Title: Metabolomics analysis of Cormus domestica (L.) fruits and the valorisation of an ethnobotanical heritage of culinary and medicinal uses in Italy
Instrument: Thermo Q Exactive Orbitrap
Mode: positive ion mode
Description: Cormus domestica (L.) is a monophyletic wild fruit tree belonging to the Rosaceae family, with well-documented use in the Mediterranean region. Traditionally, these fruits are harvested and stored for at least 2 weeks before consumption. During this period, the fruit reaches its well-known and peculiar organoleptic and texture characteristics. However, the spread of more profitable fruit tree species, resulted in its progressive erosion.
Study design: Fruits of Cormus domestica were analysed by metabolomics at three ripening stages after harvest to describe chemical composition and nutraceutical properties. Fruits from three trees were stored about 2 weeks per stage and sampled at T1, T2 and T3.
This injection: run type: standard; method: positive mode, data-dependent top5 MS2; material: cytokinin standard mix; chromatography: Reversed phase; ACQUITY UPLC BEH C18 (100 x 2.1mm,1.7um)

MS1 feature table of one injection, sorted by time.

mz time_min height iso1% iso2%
285.1670 6.76 1.5e5 - -
185.1534 6.78 1.0e6 - -
167.1428 6.78 9.3e5 - -
278.2464 6.78 2.0e5 - -
149.1323 6.78 1.9e5 - -
213.1846 6.78 1.4e5 - -
292.1984 6.79 1.6e5 - -
313.1770 6.79 1.6e5 - -
142.1225 6.79 1.6e5 - -
177.9805 6.81 1.4e6 - -
277.1408 6.81 1.2e6 - -
236.1674 6.81 1.1e6 - -
345.1541 6.81 7.6e5 - -
269.0993 6.81 4.7e5 - -
109.9586 6.81 1.4e5 - -
184.1330 6.82 9.2e5 - -
264.1440 6.82 2.1e5 - -
331.2168 6.83 9.8e5 - -
295.1514 6.83 9.3e5 - -
206.1149 6.83 6.9e5 - -
289.1772 6.83 4.2e5 - -
267.1952 6.83 4.1e5 - -
318.2274 6.83 2.0e5 - -
283.1511 6.83 2.0e5 - -
155.1428 6.83 1.9e5 - -
128.1068 6.83 1.8e5 - -
156.1381 6.83 1.6e5 - -
299.2942 6.83 1.4e5 - -
255.1200 6.85 3.1e5 - -
315.1776 6.86 8.0e5 - -
219.0472 6.86 5.3e5 - -
211.1325 6.86 2.2e5 - -
293.1954 6.86 2.2e5 - -
139.0503 6.86 1.5e5 - -
241.0291 6.87 7.8e5 - -
241.1042 6.87 4.4e5 - -
299.1099 6.87 4.1e5 - -
199.1329 6.87 2.5e5 - -
221.1144 6.89 1.1e6 - -
223.1690 6.90 7.7e5 - -
130.9650 6.90 6.3e5 - -
90.0912 6.90 1.9e5 - -
153.0425 6.90 1.6e5 - -
224.1337 6.90 1.6e5 - -
263.1615 6.91 9.4e5 - -
299.1464 6.91 4.8e5 - -
149.0182 6.91 2.1e5 - -
187.0574 6.91 1.5e5 - -
285.1670 6.93 2.4e5 - -
166.9456 6.93 1.8e5 - -
297.1672 6.93 1.6e5 - -
152.0083 6.93 1.5e5 - -
154.9554 6.93 1.5e5 - -
305.2451 6.93 1.4e5 - -
277.1408 6.94 1.6e6 - -
181.1224 6.94 7.5e5 - -
203.1038 6.94 4.8e5 - -
188.1643 6.94 1.8e5 - -
165.9877 6.94 1.7e5 - -
134.0810 6.94 1.4e5 - -
167.0672 6.95 2.0e5 - -
174.1486 6.95 1.7e5 - -
130.9234 6.95 1.5e5 - -
120.0554 6.95 1.5e5 - -
107.0490 6.95 1.5e5 - -
216.1592 6.97 4.8e5 - -
159.9901 6.97 1.6e5 - -
297.2787 6.98 1.7e5 - -
253.1407 7.00 9.6e5 - -
274.2011 7.00 3.5e5 - -
251.1852 7.00 1.8e5 - -
228.1956 7.00 1.8e5 - -
130.1225 7.00 1.6e5 - -
138.0911 7.00 1.5e5 - -
193.1194 7.01 6.8e5 - -
302.2324 7.01 3.9e5 - -
149.0179 7.01 2.1e5 - -
269.2108 7.01 1.5e5 - -
191.1037 7.02 6.0e5 - -
149.9972 7.02 4.6e5 - -
141.1272 7.02 2.3e5 - -
287.1615 7.02 2.2e5 - -
141.9584 7.04 1.5e6 - -
236.1853 7.04 1.4e6 - -
234.1696 7.04 1.4e6 - -
145.1221 7.04 1.3e6 - -
280.2116 7.04 1.1e6 - -
266.1961 7.04 9.2e5 - -
248.1853 7.04 6.6e5 - -
273.1181 7.04 6.1e5 - -
329.1568 7.04 5.0e5 - -
149.0806 7.04 4.8e5 - -
135.0230 7.04 3.7e5 - -
190.0384 7.04 2.3e5 - -
139.0388 7.04 2.2e5 - -
214.9878 7.04 2.1e5 - -
235.2054 7.04 2.0e5 - -
192.1147 7.04 1.9e5 - -
246.9435 7.04 1.6e5 - -
74.0599 7.05 1.0e6 - -
313.0620 7.05 6.8e5 - -
131.0102 7.05 2.8e5 - -
143.0357 7.05 1.9e5 - -
104.1068 7.05 1.8e5 - -
233.0910 7.06 1.6e6 - -
98.9840 7.06 1.5e6 - -
97.1011 7.06 4.2e5 - -
155.0467 7.06 4.0e5 - -
211.1090 7.08 1.0e6 - -
219.1352 7.08 3.9e5 - -
211.1323 7.08 3.6e5 - -
255.0729 7.08 2.1e5 - -
228.1955 7.08 2.1e5 - -
213.1474 7.08 1.9e5 - -
177.0882 7.09 1.3e6 - -
283.1510 7.09 2.2e5 - -
205.1585 7.09 1.9e5 - -
256.2349 7.09 1.8e5 - -
88.9524 7.09 1.5e5 - -
233.1145 7.10 5.0e5 - -
130.9649 7.12 6.1e5 - -
305.1720 7.12 3.4e5 - -
321.1671 7.12 2.4e5 - -
211.1299 7.13 6.2e5 - -
147.0439 7.13 2.0e5 - -
171.9920 7.13 1.7e5 - -
130.1225 7.13 1.6e5 - -
171.9587 7.13 1.4e5 - -
230.1748 7.14 2.7e5 - -
155.0813 7.14 1.8e5 - -
191.1037 7.14 1.7e5 - -
149.1323 7.14 1.6e5 - -
86.9525 7.14 1.5e5 - -
267.1952 7.14 1.5e5 - -
130.9649 7.16 5.8e5 - -
141.9584 7.17 1.3e6 - -
217.1195 7.17 6.6e5 - -
265.1772 7.17 3.6e5 - -
269.1744 7.17 2.2e5 - -
224.1277 7.17 1.7e5 - -
182.9821 7.17 1.6e5 - -
178.1588 7.19 3.1e5 - -
149.0071 7.19 2.3e5 - -
97.0395 7.19 2.2e5 - -
175.0962 7.19 2.0e5 - -
315.1776 7.20 5.8e5 - -
242.0713 7.20 1.8e5 - -
210.1488 7.20 1.3e5 - -
239.1640 7.21 1.5e6 - -
302.2324 7.21 5.0e5 - -
149.0959 7.21 2.0e5 - -
163.1115 7.21 1.9e5 - -
213.1846 7.21 1.5e5 - -
139.0502 7.21 1.5e5 - -
224.1337 7.21 1.5e5 - -
207.1354 7.21 1.4e5 - -
277.1409 7.23 1.2e6 - -
185.1174 7.23 5.8e5 - -
247.0913 7.23 5.0e5 - -
220.1541 7.23 4.0e5 - -
248.1855 7.23 2.2e5 - -
202.1799 7.23 2.1e5 - -
124.0967 7.23 1.9e5 - -
111.1167 7.23 1.9e5 - -
105.0698 7.23 1.7e5 - -
149.0180 7.24 2.1e5 - -
173.9470 7.24 1.7e5 - -
269.2108 7.24 1.5e5 - -
251.1851 7.24 1.5e5 - -
235.1690 7.25 6.5e5 - -
130.9650 7.27 5.7e5 - -
141.1272 7.27 3.0e5 - -
125.0708 7.27 2.0e5 - -
229.1795 7.27 1.8e5 - -
209.1506 7.28 1.1e6 - -
151.1479 7.28 6.3e5 - -
169.1585 7.28 3.7e5 - -
165.9877 7.28 1.9e5 - -
90.0912 7.28 1.7e5 - -
226.2162 7.28 1.7e5 - -
141.9584 7.29 1.3e6 - -
261.1458 7.29 5.5e5 - -
166.1198 7.29 3.3e5 - -
200.2006 7.29 2.4e5 - -
158.1174 7.29 2.2e5 - -
297.1306 7.29 2.2e5 - -
297.2787 7.29 2.0e5 - -
97.0283 7.29 2.0e5 - -
117.9819 7.29 1.9e5 - -
131.0701 7.29 1.9e5 - -
119.0602 7.29 1.7e5 - -
277.2137 7.29 1.5e5 - -
144.1381 7.31 1.5e6 - -
184.9885 7.31 1.5e5 - -
191.1038 7.31 1.5e5 - -
186.1487 7.32 3.4e5 - -
285.1673 7.32 2.3e5 - -
157.0858 7.33 1.7e5 - -
313.1769 7.33 1.5e5 - -
257.0419 7.33 1.5e5 - -
265.1045 7.35 1.5e5 - -
214.2162 7.36 5.7e5 - -
200.1643 7.36 2.7e5 - -
149.0180 7.36 2.3e5 - -
297.2416 7.36 1.9e5 - -
131.9502 7.36 1.7e5 - -
156.1381 7.36 1.4e5 - -
141.9584 7.38 1.4e6 - -
200.0929 7.38 6.5e5 - -
207.1351 7.38 3.0e5 - -
109.9586 7.38 1.9e5 - -
167.0672 7.38 1.9e5 - -
163.0500 7.38 1.7e5 - -
184.1329 7.38 1.6e5 - -
160.9897 7.38 1.5e5 - -
307.1513 7.39 3.5e5 - -
327.2526 7.39 2.0e5 - -
337.1982 7.39 1.9e5 - -
299.2579 7.39 1.8e5 - -
256.2349 7.39 1.7e5 - -
241.1043 7.39 1.6e5 - -
272.9069 7.39 1.5e5 - -
170.1173 7.39 1.4e5 - -
108.9259 7.40 1.9e5 - -
166.9457 7.40 1.7e5 - -
384.2952 7.42 2.7e5 - -
247.1301 7.42 2.3e5 - -
209.1532 7.42 2.2e5 - -
130.1225 7.42 1.9e5 - -
297.1673 7.42 1.6e5 - -
146.1537 7.42 1.5e5 - -
389.2506 7.43 1.2e6 24 -
367.2688 7.43 4.0e5 - -
192.1744 7.43 3.8e5 - -
226.1127 7.43 2.8e5 - -
116.9898 7.43 2.4e5 - -
313.1620 7.43 2.2e5 - -
192.1381 7.44 1.5e6 - -
115.1116 7.44 8.6e5 - -
229.1197 7.44 4.3e5 - -
173.1534 7.44 4.3e5 - -
323.1827 7.44 3.9e5 - -
263.1252 7.44 2.7e5 - -
171.1017 7.44 1.9e5 - -
104.1068 7.44 1.7e5 - -
159.1166 7.44 1.6e5 - -
139.1115 7.46 1.4e6 - -
157.1221 7.46 9.8e5 - -
163.1115 7.46 5.5e5 - -
246.1697 7.46 5.5e5 - -
261.1095 7.46 5.1e5 - -
107.0490 7.46 1.9e5 - -
149.0959 7.46 1.6e5 - -
138.0912 7.46 1.5e5 - -
229.1430 7.47 6.6e5 - -
111.1166 7.47 2.1e5 - -
295.1514 7.48 9.4e5 - -
293.1358 7.48 6.5e5 - -
135.0438 7.48 1.9e5 - -
171.9587 7.48 1.8e5 - -
175.0962 7.48 1.7e5 - -
141.9584 7.50 1.4e6 - -
281.1357 7.50 9.7e5 - -
269.1356 7.50 5.4e5 - -
116.9899 7.50 2.4e5 - -
128.1069 7.50 1.6e5 - -
221.1507 7.51 1.0e6 - -
199.1690 7.51 9.7e5 - -
269.1742 7.51 1.8e5 - -
219.1349 7.51 1.6e5 - -
224.1276 7.52 1.4e5 - -
224.1336 7.54 2.1e5 - -
141.0544 7.54 1.7e5 - -
119.0894 7.54 1.4e5 - -
263.1615 7.56 1.2e6 - -
373.2192 7.56 4.0e5 - -
191.1037 7.56 2.9e5 - -
128.0191 7.56 1.6e5 - -
163.0388 7.58 1.0e6 - -
181.0494 7.58 8.6e5 - -
241.1771 7.58 6.3e5 - -
268.1540 7.58 5.7e5 - -
265.1408 7.59 1.1e6 - -
225.1484 7.59 4.2e5 - -
171.9916 7.59 1.8e5 - -
173.1646 7.61 1.3e6 - -
149.0181 7.61 2.5e5 - -
164.9772 7.61 1.3e5 - -
172.1694 7.62 1.5e6 - -
197.1142 7.62 5.2e5 - -
289.1772 7.62 3.6e5 - -
176.0226 7.62 2.1e5 - -
82.9447 7.62 1.9e5 - -
221.1523 7.63 3.2e5 - -
299.2578 7.63 1.8e5 - -
205.1584 7.63 1.8e5 - -
353.1452 7.63 1.7e5 - -
257.2471 7.63 1.4e5 - -
182.0233 7.65 6.3e5 - -
169.9601 7.65 2.6e5 - -
179.1065 7.65 2.5e5 - -
275.2579 7.65 1.9e5 - -
269.1737 7.65 1.6e5 - -
163.1115 7.65 1.6e5 - -
141.9584 7.66 1.4e6 - -
275.1614 7.66 5.3e5 - -
184.9885 7.66 1.4e5 - -
104.0705 7.67 1.6e5 - -
149.0959 7.67 1.6e5 - -
151.1480 7.70 3.0e5 - -
141.9584 7.71 1.6e6 - -
313.1619 7.71 5.2e5 - -
313.1770 7.71 2.3e5 - -
305.1720 7.71 2.2e5 - -
278.2460 7.71 2.0e5 - -
313.2733 7.71 1.9e5 - -
164.9802 7.71 1.8e5 - -
157.0468 7.71 1.7e5 - -
155.1428 7.71 1.6e5 - -
319.0785 7.71 1.6e5 - -
208.0112 7.71 1.6e5 - -
312.8881 7.71 1.5e5 - -
147.0439 7.73 1.9e5 - -
233.1509 7.74 1.5e6 - -
177.9805 7.74 1.5e6 - -
263.1615 7.74 9.6e5 - -
193.1585 7.74 6.1e5 - -
207.1351 7.74 3.6e5 - -
228.1956 7.74 3.2e5 - -
96.0442 7.74 2.6e5 - -
90.0912 7.74 1.8e5 - -
97.0283 7.74 1.7e5 - -
241.1042 7.74 1.6e5 - -
160.9897 7.74 1.5e5 - -
186.2214 7.75 9.7e5 - -
267.1564 7.75 5.9e5 - -
261.1458 7.75 4.8e5 - -
139.9878 7.75 3.0e5 - -
149.0179 7.75 2.6e5 - -
140.9955 7.75 2.4e5 - -
135.0437 7.75 1.8e5 - -
117.0544 7.75 1.8e5 - -
138.0911 7.75 1.5e5 - -
105.0697 7.75 1.5e5 - -
247.1302 7.77 7.0e5 - -
195.1741 7.77 3.9e5 - -
219.1350 7.77 3.5e5 - -
297.2787 7.77 1.8e5 - -
205.1585 7.78 7.2e5 - -
177.1635 7.78 5.0e5 - -
237.1846 7.78 5.0e5 - -
221.1143 7.78 4.1e5 - -
193.1195 7.78 3.6e5 - -
292.1985 7.78 1.8e5 - -
179.1427 7.78 1.7e5 - -
224.1277 7.78 1.6e5 - -
277.1772 7.81 9.0e5 - -
245.1509 7.81 8.4e5 - -
130.9650 7.81 6.0e5 - -
255.1952 7.81 4.6e5 - -
207.1741 7.82 4.8e5 - -
247.1667 7.82 4.6e5 - -
105.9628 7.82 4.5e5 - -
230.0890 7.82 1.9e5 - -
139.0388 7.82 1.8e5 - -
163.0274 7.82 1.5e5 - -
277.1409 7.84 1.6e6 - -
255.1587 7.84 1.5e6 - -
197.1646 7.84 5.7e5 - -
272.1854 7.84 5.6e5 - -
256.0457 7.85 1.5e6 - -
172.2057 7.85 7.5e5 - -
172.1693 7.85 5.1e5 - -
273.1095 7.85 4.1e5 - -
329.0782 7.85 3.3e5 - -
307.0962 7.85 3.1e5 - -
283.1515 7.85 2.9e5 - -
229.0679 7.85 2.4e5 - -
152.0083 7.85 1.4e5 - -
183.1378 7.86 5.4e5 - -
279.1928 7.86 3.3e5 - -
305.2642 7.86 3.0e5 - -
235.2054 7.86 1.6e5 - -
231.1588 7.88 3.7e5 - -
107.0490 7.89 2.1e5 - -
263.1252 7.89 2.0e5 - -
97.0395 7.89 2.0e5 - -
135.0437 7.89 1.9e5 - -
97.0283 7.89 1.7e5 - -
204.1417 7.89 1.7e5 - -
226.1798 7.90 1.4e6 - -
289.1771 7.90 4.8e5 - -
191.1036 7.90 2.5e5 - -
187.1802 7.92 9.2e5 - -
307.1877 7.92 2.6e5 - -
321.1669 7.92 2.3e5 - -
242.0713 7.92 1.4e5 - -
159.0156 7.93 2.7e5 - -
192.9757 7.93 2.7e5 - -
169.0464 7.93 2.2e5 - -
